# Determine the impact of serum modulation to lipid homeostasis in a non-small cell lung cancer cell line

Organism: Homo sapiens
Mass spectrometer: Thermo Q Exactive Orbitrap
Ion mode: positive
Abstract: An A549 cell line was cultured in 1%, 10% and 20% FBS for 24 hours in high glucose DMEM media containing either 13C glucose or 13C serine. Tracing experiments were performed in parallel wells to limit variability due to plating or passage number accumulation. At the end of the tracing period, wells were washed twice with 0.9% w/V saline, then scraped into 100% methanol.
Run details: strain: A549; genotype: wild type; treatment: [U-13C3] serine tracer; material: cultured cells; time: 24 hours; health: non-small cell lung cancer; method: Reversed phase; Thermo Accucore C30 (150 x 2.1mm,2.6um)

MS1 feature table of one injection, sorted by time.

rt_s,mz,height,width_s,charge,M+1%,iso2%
1048,273.338,1.3e5,8,-,-,-
1048,366.372,1.3e5,5,-,-,-
1048,1092.832,1.2e5,4,-,-,-
1049,568.533,7.0e5,6,1,51,-
1049,796.504,4.0e5,7,-,-,-
1049,717.527,3.4e5,6,2,102,-
1049,1092.807,1.8e5,5,2,137,-
1049,596.167,1.7e5,11,-,-,-
1049,833.240,1.2e5,7,-,-,-
1049,557.407,9.4e4,6,-,-,-
1050,740.044,3.1e5,6,2,88,-
1050,786.537,2.9e5,6,1,38,-
1050,1272.060,2.8e5,3,-,-,-
1050,1271.056,2.2e5,6,-,-,-
1050,1249.075,2.1e5,5,-,-,-
1050,281.050,1.6e5,4,-,-,-
1050,677.529,1.6e5,9,-,-,-
1050,881.584,1.4e5,5,-,-,-
1050,594.484,1.4e5,5,-,-,-
1050,350.326,1.2e5,783,-,-,-
1051,661.525,2.5e5,6,-,-,-
1051,793.556,1.9e5,5,-,-,-
1051,1083.800,1.5e5,4,-,-,-
1051,248.058,1.2e5,368,-,-,-
1051,755.035,7.1e5,8,1,23,-
1051,741.048,3.0e5,5,-,-,-
1051,1105.816,2.5e5,6,2,117,-
1051,1095.327,2.1e5,6,2,93,-
1051,779.575,1.7e5,6,-,-,-
1051,494.475,1.5e5,37,-,-,-
1052,1275.090,6.5e5,4,1,70,39
1052,731.039,5.4e5,7,-,-,-
1052,542.540,5.3e5,6,-,-,-
1052,812.492,4.3e5,10,1,61,-
1052,742.026,3.7e5,6,-,-,-
1052,970.650,3.6e5,7,1,61,-
1052,729.056,3.6e5,8,2,93,-
1052,271.311,3.6e5,6,-,-,-
1052,846.596,3.3e5,7,-,-,-
1052,544.456,2.5e5,13,-,-,-
1052,758.283,2.5e5,5,-,-,-
1052,1107.295,2.4e5,6,2,151,-
1052,794.259,2.0e5,5,-,-,-
1052,1250.079,1.7e5,4,-,-,-
1052,596.326,1.6e5,7,-,-,-
1052,1038.804,1.5e5,6,-,-,-
1052,556.441,1.2e5,28,-,-,-
1052,1297.072,7.0e5,4,1,78,39
1052,507.525,3.0e5,5,-,-,-
1052,745.046,2.8e5,7,-,-,-
1052,732.306,2.0e5,7,-,-,-
1052,342.107,1.0e5,7,-,-,-
1053,821.586,7.3e5,25,-,-,-
1053,760.625,5.5e5,3,1,28,-
1053,524.529,3.9e5,6,-,-,-
1053,811.286,3.9e5,7,-,-,-
1053,245.246,3.5e5,16,-,-,-
1053,737.636,2.5e5,4,-,-,-
1053,521.503,1.7e5,53,-,-,-
1053,244.279,1.7e5,15,-,-,-
1053,662.529,1.3e5,5,-,-,-
1053,367.268,1.2e5,37,-,-,-
1053,716.557,5.9e5,34,-,-,-
1053,522.596,5.0e5,8,-,-,-
1053,1120.305,4.6e5,5,2,118,-
1053,1109.315,4.5e5,6,2,145,-
1053,816.503,2.5e5,14,-,-,-
1053,715.509,1.8e5,10,-,-,-
1053,1108.804,1.6e5,5,-,-,-
1053,761.217,1.4e5,8,-,-,-
1054,786.502,5.3e5,5,1,43,-
1054,623.502,4.0e5,6,1,61,-
1054,823.524,3.9e5,12,-,-,-
1054,536.502,3.8e5,6,1,37,-
1054,523.599,3.6e5,6,-,-,-
1054,1096.306,2.2e5,6,2,174,-
1054,732.796,2.0e5,4,-,-,-
1054,712.336,1.9e5,27,-,-,-
1054,730.561,1.2e5,3,-,-,-
1054,371.325,1.2e5,44,-,-,-
1054,733.085,1.1e5,3,-,-,-
1054,757.054,7.2e5,15,-,-,-
1054,1145.313,3.6e5,7,1,114,-
1054,839.511,3.1e5,8,-,-,-
1054,1133.311,3.0e5,6,2,154,-
1054,839.629,2.3e5,5,-,-,-
1054,518.492,2.2e5,7,-,-,-
1054,818.426,1.9e5,60,-,-,-
1054,372.318,1.4e5,7,-,-,-
1055,1135.829,4.6e5,6,-,-,-
1055,1119.323,1.8e5,4,-,-,-
1055,1195.824,1.7e5,5,-,-,-
1055,732.023,1.2e5,5,-,-,-
1055,496.274,1.2e5,55,-,-,-
1056,885.617,6.0e5,16,-,-,-
1056,1148.334,6.6e5,10,-,-,-
1056,751.570,3.8e5,6,-,-,-
1056,1145.815,3.8e5,6,2,109,-
1056,741.561,3.1e5,5,-,-,-
1056,812.516,2.7e5,6,-,-,-
